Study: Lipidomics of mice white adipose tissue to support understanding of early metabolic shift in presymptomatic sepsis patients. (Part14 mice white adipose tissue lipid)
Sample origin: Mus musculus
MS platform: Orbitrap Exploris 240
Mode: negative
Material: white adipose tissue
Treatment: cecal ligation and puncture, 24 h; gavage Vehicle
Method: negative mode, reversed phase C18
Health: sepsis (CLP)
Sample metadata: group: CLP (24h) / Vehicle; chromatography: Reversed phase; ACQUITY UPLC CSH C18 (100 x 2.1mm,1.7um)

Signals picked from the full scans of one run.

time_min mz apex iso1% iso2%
0.41 235.926 7.4e5 - -
0.41 249.978 6.3e5 - -
0.41 205.988 1.3e5 - -
0.41 352.854 1.3e5 - -
0.53 221.842 7.9e5 - -
0.53 273.827 1.5e5 - -
0.53 223.840 1.4e5 - -
0.54 209.834 6.6e5 - -
0.54 257.819 5.1e5 - -
0.54 255.822 5.1e5 - -
0.54 219.892 2.6e5 - -
0.54 200.805 2.2e5 - -
0.54 208.936 2.1e5 - -
0.54 224.827 2.1e5 - -
0.54 339.916 2.1e5 - -
0.54 259.816 2.0e5 - -
0.54 341.913 1.7e5 - -
0.54 222.830 1.6e5 - -
0.54 203.799 1.6e5 - -
0.55 242.898 9.7e5 - -
0.55 230.843 8.4e5 - -
0.55 244.895 6.5e5 - -
0.55 216.822 6.4e5 - -
0.55 206.855 5.7e5 - -
0.55 224.808 4.1e5 - -
0.55 306.939 3.3e5 - -
0.55 278.828 3.1e5 - -
0.55 219.817 2.5e5 - -
0.55 280.825 2.0e5 - -
0.55 221.889 2.0e5 - -
0.55 239.828 1.8e5 - -
0.55 362.922 1.5e5 - -
0.55 246.892 1.4e5 - -
0.56 265.904 3.9e5 - -
0.56 252.927 1.7e5 - -
0.56 232.840 1.4e5 - -
0.56 242.852 1.3e5 - -
0.57 475.038 3.4e5 - -
0.57 477.036 3.1e5 - -
0.57 280.952 1.8e5 - -
0.58 217.866 4.4e5 - -
0.58 219.863 1.6e5 - -
0.58 203.850 1.6e5 - -
0.60 758.217 2.7e5 36 94
0.62 228.960 4.2e5 - -
0.62 230.958 2.9e5 - -
0.62 341.049 2.0e5 - -
0.62 225.897 1.7e5 - -
0.62 204.974 1.7e5 - -
0.63 291.885 7.7e5 13 87
0.63 301.914 5.6e5 11 42
0.63 282.989 5.2e5 8 -
0.63 337.890 3.6e5 - -
0.63 327.862 3.3e5 - -
0.63 300.999 3.1e5 - -
0.63 339.887 2.0e5 - -
0.63 352.933 1.6e5 - -
0.63 347.919 1.6e5 - -
0.63 388.910 1.4e5 - -
0.63 296.987 1.4e5 - -
0.63 208.073 1.4e5 - -
0.64 289.906 9.8e5 11 73
0.64 365.903 8.3e5 18 75
0.64 224.027 5.0e5 - -
0.64 221.025 4.1e5 - -
0.64 497.954 2.7e5 - -
0.64 431.985 2.4e5 33 -
0.64 461.977 2.2e5 - -
0.64 421.956 2.1e5 - -
0.64 479.030 1.7e5 - -
0.64 297.939 1.7e5 - -
0.64 373.935 1.5e5 - -
0.64 387.000 1.4e5 - -
0.64 422.957 1.3e5 - -
0.64 315.911 1.3e5 - -
0.64 355.009 1.3e5 - -
0.64 507.983 1.3e5 - -
0.65 301.931 8.8e5 12 7
0.65 535.996 7.2e5 42 29
0.65 385.961 6.7e5 26 -
0.65 459.998 5.9e5 44 24
0.65 282.009 5.2e5 - -
0.65 225.008 4.2e5 - -
0.65 283.006 4.1e5 - -
0.65 225.025 3.5e5 - -
0.65 342.992 2.4e5 - -
0.65 241.039 2.4e5 - -
0.65 255.945 2.2e5 - -
0.65 254.937 2.0e5 - -
0.65 349.916 2.0e5 26 45
0.65 262.930 1.9e5 - -
0.65 403.032 1.9e5 - -
0.65 311.943 1.7e5 - -
0.65 325.017 1.5e5 - -
0.66 384.000 9.5e5 26 13
0.66 260.932 2.7e5 - -
0.66 369.898 1.9e5 - -
0.66 355.047 1.6e5 - -
0.66 357.966 1.5e5 - -
0.66 265.974 1.5e5 - -
0.66 327.932 1.4e5 - -
0.66 253.015 1.3e5 - -
0.66 293.900 1.3e5 - -
0.66 361.917 1.3e5 - -
0.67 291.070 2.4e5 - -
0.67 319.080 1.9e5 - -
0.68 327.015 1.3e5 - -
0.68 327.976 1.3e5 - -
0.69 610.015 1.9e5 55 -
0.69 479.944 1.5e5 - -
0.70 321.059 2.2e5 - -
0.70 461.019 1.4e5 42 -
0.72 449.951 6.3e5 - -
0.72 219.060 5.9e5 - -
0.72 439.922 4.2e5 - -
0.72 203.065 3.4e5 - -
0.72 441.919 3.1e5 - -
0.72 407.940 2.5e5 - -
0.72 401.950 2.0e5 - -
0.72 685.034 1.9e5 - -
0.72 411.979 1.7e5 - -
0.73 261.070 7.0e5 25 -
0.73 400.859 1.9e5 - -
0.73 433.006 1.7e5 - -
0.73 398.862 1.6e5 - -
0.74 323.969 9.9e5 16 41
0.74 295.091 5.0e5 - -
0.74 267.002 4.6e5 - -
0.74 609.037 4.6e5 - -
0.74 493.242 4.1e5 - -
0.74 379.069 4.0e5 - -
0.74 351.034 3.2e5 - -
0.74 269.000 2.6e5 - -
0.74 210.884 2.6e5 - -
0.74 469.059 2.4e5 - -
0.74 592.129 2.0e5 - -
0.74 488.238 1.9e5 - -
0.74 429.050 1.8e5 - -
0.75 315.058 7.8e5 18 -
0.75 325.184 7.1e5 24 -
0.75 351.074 7.0e5 - -
0.75 569.210 6.8e5 46 -
0.75 395.005 5.7e5 - -
0.75 421.226 5.7e5 - -
0.75 529.166 5.6e5 33 -
0.75 548.090 5.1e5 - -
0.75 397.003 4.8e5 - -
0.75 420.250 4.6e5 - -
0.75 339.199 4.5e5 - -
0.75 304.958 4.5e5 - -
0.75 373.045 4.4e5 - -
0.75 661.251 4.0e5 - -
0.75 374.244 3.9e5 - -
0.75 317.037 3.6e5 - -
0.75 502.859 3.5e5 - -
0.75 203.074 3.0e5 - -
0.75 267.096 3.0e5 - -
0.75 558.120 2.5e5 - -
0.75 459.202 2.4e5 - -
0.75 325.076 2.1e5 - -
0.75 351.218 1.8e5 - -
0.75 211.134 1.8e5 - -
0.75 277.184 1.8e5 - -
0.75 502.138 1.4e5 - -
0.75 378.950 1.3e5 - -
0.75 387.959 1.3e5 - -
0.76 321.982 7.5e5 35 -
0.76 203.087 7.0e5 - -
0.76 226.007 6.5e5 - -
0.76 227.005 5.8e5 - -
0.76 338.984 5.6e5 - -
0.76 240.059 5.5e5 - -
0.76 404.150 4.9e5 - -
0.76 578.033 4.5e5 - -
0.76 241.056 4.0e5 - -
0.76 299.026 3.5e5 - -
0.76 339.992 2.9e5 - -
0.76 261.107 2.6e5 - -
0.76 398.035 2.5e5 - -
0.76 375.024 2.2e5 - -
0.76 201.071 2.1e5 - -
0.76 431.967 2.1e5 - -
0.76 384.950 2.0e5 - -
0.76 381.950 1.9e5 - -
0.76 353.031 1.7e5 - -
0.76 293.178 1.7e5 - -
0.76 310.870 1.6e5 - -
0.76 572.043 1.6e5 - -
0.76 212.882 1.5e5 - -
0.76 632.817 1.4e5 - -
0.77 381.987 1.1e6 19 -
0.77 503.085 1.0e6 32 28
0.77 530.043 8.6e5 41 -
0.77 608.036 7.3e5 - -
0.77 459.979 5.9e5 - -
0.77 405.011 5.5e5 24 -
0.77 475.197 3.9e5 - -
0.77 434.872 3.3e5 - -
0.77 329.029 3.0e5 - -
0.77 476.011 3.0e5 - -
0.77 513.940 2.8e5 - -
0.77 227.494 1.5e5 - -
0.78 423.936 8.4e5 33 50
0.78 431.027 7.5e5 29 -
0.78 265.148 7.3e5 - -
0.78 365.090 6.3e5 19 -
0.78 328.955 5.4e5 - -
0.78 451.969 4.0e5 23 -
0.78 451.949 3.2e5 - -
0.78 610.035 2.7e5 - -
0.78 339.056 2.6e5 - -
0.78 330.953 2.3e5 - -
0.78 670.251 2.1e5 - -
0.78 508.876 1.7e5 - -
0.78 418.894 1.3e5 - -
0.79 371.958 1.0e6 20 -
0.79 297.153 6.8e5 26 -
0.79 261.115 6.1e5 - -
0.79 377.947 4.9e5 - -
0.79 396.959 4.8e5 - -
0.79 327.034 4.7e5 - -
0.79 399.036 4.0e5 - -
0.79 400.972 2.9e5 - -
0.79 371.040 2.5e5 - -
0.79 329.963 1.6e5 - -
0.79 386.931 1.6e5 - -
0.79 444.988 1.3e5 - -
0.80 293.087 8.5e5 17 -
0.80 367.918 5.9e5 14 -
0.80 427.990 1.9e5 - -
0.81 549.090 1.0e6 39 27
0.81 371.065 6.5e5 38 17
0.81 682.055 2.4e5 - -
0.81 418.962 1.8e5 - -
0.82 603.991 8.9e5 46 89
0.82 399.901 8.7e5 25 108
0.82 818.110 8.5e5 58 -
0.82 413.924 6.2e5 14 -
0.82 285.065 6.1e5 16 -
0.82 401.992 6.0e5 26 -
0.82 451.016 5.4e5 33 -
0.82 391.963 5.4e5 24 45
0.82 415.086 5.4e5 - -
0.82 622.052 5.2e5 29 -
0.82 612.023 3.8e5 51 -
0.82 283.066 3.4e5 - -
0.82 407.933 3.3e5 40 -
0.82 607.986 3.0e5 - -
0.82 417.962 3.0e5 - -
0.82 434.010 2.7e5 31 59
0.82 469.021 2.6e5 - -
0.82 444.040 2.5e5 - -
0.82 361.929 2.4e5 - -
0.82 461.909 2.4e5 - -
0.82 432.936 2.0e5 - -
0.82 445.041 2.0e5 - -
0.82 423.953 1.4e5 - -
0.82 489.829 1.3e5 - -
0.83 469.941 4.0e5 33 52
0.83 403.895 3.8e5 - -
0.83 417.046 3.5e5 - -
0.83 333.118 3.3e5 - -
0.83 459.912 3.0e5 - -
0.83 367.987 1.9e5 - -
0.85 477.964 9.2e5 36 55
0.85 530.086 8.3e5 - -
0.85 459.039 7.4e5 33 25
0.85 540.115 7.2e5 - -
0.85 487.993 7.1e5 40 24
0.85 511.162 5.8e5 - -
0.85 532.084 4.7e5 - -
0.85 311.223 1.7e5 - -
0.85 234.761 1.7e5 - -
0.85 683.055 1.5e5 - -
0.86 336.025 8.8e5 - -
0.86 325.996 8.3e5 - -
0.86 327.993 6.0e5 - -
0.86 346.054 4.1e5 - -
0.86 338.022 2.6e5 - -
0.86 494.109 2.2e5 - -
0.86 558.084 1.9e5 - -
0.86 556.087 1.8e5 - -
0.88 606.056 7.2e5 48 34
0.88 642.033 5.6e5 53 65
0.88 568.129 4.2e5 48 -
0.88 299.026 4.2e5 26 -
0.88 623.108 3.7e5 - -
0.88 497.034 3.0e5 - -
0.88 479.030 3.0e5 - -
0.88 474.991 2.7e5 - -
0.88 401.052 2.6e5 - -
0.88 756.074 1.6e5 - -
0.88 389.977 1.3e5 - -
0.89 441.937 1.0e6 24 11
0.89 445.976 9.7e5 30 -
0.89 451.966 9.4e5 - -
0.89 456.005 7.7e5 32 -
0.89 470.978 6.9e5 32 22
0.89 313.078 6.3e5 - -
0.89 497.954 5.6e5 40 62
0.89 507.983 5.4e5 45 23
0.89 525.988 4.0e5 40 -
0.89 460.950 3.7e5 31 52
0.89 473.054 3.3e5 48 -
0.89 515.959 3.2e5 - -
0.89 396.001 2.4e5 - -
0.89 651.122 2.4e5 - -
0.89 421.226 2.1e5 - -
0.89 433.043 2.1e5 - -
0.89 718.050 2.0e5 - -
0.89 445.060 1.9e5 - -
0.89 403.049 1.9e5 - -
0.89 697.128 1.9e5 - -
0.89 464.962 1.6e5 - -
0.89 472.054 1.6e5 - -
0.90 491.979 1.5e5 - -
0.91 666.060 6.5e5 57 46
0.91 489.014 4.5e5 - -
0.91 740.042 2.7e5 64 -
0.91 507.939 2.1e5 - -
0.91 497.910 1.9e5 31 -
0.91 535.019 1.7e5 - -
0.91 509.936 1.5e5 - -
0.92 209.013 9.6e5 - -
0.92 427.921 2.7e5 - -
0.93 431.961 1.5e5 - -
0.95 491.998 1.8e5 41 43
0.95 209.834 1.4e5 - -
0.97 682.074 5.4e5 - -
0.97 473.073 2.1e5 27 -
0.97 293.179 1.9e5 - -
0.97 402.974 1.6e5 - -
0.97 452.966 1.4e5 - -
0.98 325.184 9.2e5 18 4
0.98 224.027 2.8e5 13 -
0.98 225.025 2.3e5 - -
0.99 207.837 4.0e5 - -
1.00 501.099 7.7e5 31 16
1.00 551.984 2.3e5 53 66
1.00 233.155 2.1e5 - -
1.00 537.076 1.7e5 - -
1.01 612.331 4.7e5 34 -
1.01 205.840 3.7e5 - -
1.01 365.884 1.5e5 - -
1.02 489.049 3.3e5 34 -
1.02 507.974 3.2e5 42 -
1.02 533.059 1.7e5 45 -
1.02 359.083 1.6e5 - -
1.02 257.819 1.3e5 - -
1.02 519.005 1.3e5 37 -
1.03 562.012 2.6e5 43 -
1.03 518.004 2.0e5 - -
1.03 474.998 1.8e5 - -
1.03 493.923 1.7e5 - -
1.03 502.138 1.3e5 - -
1.04 524.278 1.0e6 33 -
1.04 475.052 1.8e5 - -
1.04 565.012 1.5e5 - -
1.05 295.228 1.0e6 19 -
1.05 533.998 7.5e5 43 21
1.05 517.936 5.7e5 33 -
1.05 718.288 1.6e5 - -
1.05 656.318 1.3e5 - -
1.06 833.076 6.0e5 83 42
1.06 425.053 5.0e5 - -
1.06 427.050 2.7e5 - -
1.07 547.073 4.9e5 34 -
1.07 203.074 3.4e5 - -
1.07 509.967 3.1e5 30 -
1.07 546.073 2.9e5 - -
1.07 754.094 2.1e5 - -
1.07 565.998 1.5e5 - -
1.07 201.071 1.4e5 - -
1.08 515.958 9.0e5 41 -
1.08 519.995 8.9e5 45 -
1.08 530.024 8.9e5 27 -
1.08 814.061 8.7e5 76 -
1.08 582.002 7.4e5 48 26
1.08 497.910 6.9e5 28 61
1.08 552.273 6.7e5 31 -
1.08 571.973 6.4e5 55 78
1.08 865.090 5.8e5 - -
1.08 864.089 5.5e5 - -
1.08 203.087 5.4e5 - -
1.08 544.997 4.6e5 57 23
1.08 867.084 4.1e5 - -
1.08 600.008 3.9e5 40 -
1.08 845.164 3.6e5 74 62
1.08 534.970 3.2e5 33 46
1.08 553.048 3.2e5 33 -
1.08 475.071 3.0e5 - -
1.08 549.010 2.9e5 32 -
1.08 694.288 2.9e5 - -
1.08 589.978 2.7e5 - -
1.08 367.184 2.6e5 - -
1.08 319.228 2.5e5 - -
1.08 477.067 2.2e5 48 -
1.08 632.318 2.0e5 - -
1.08 293.212 2.0e5 - -
1.08 616.325 1.6e5 - -
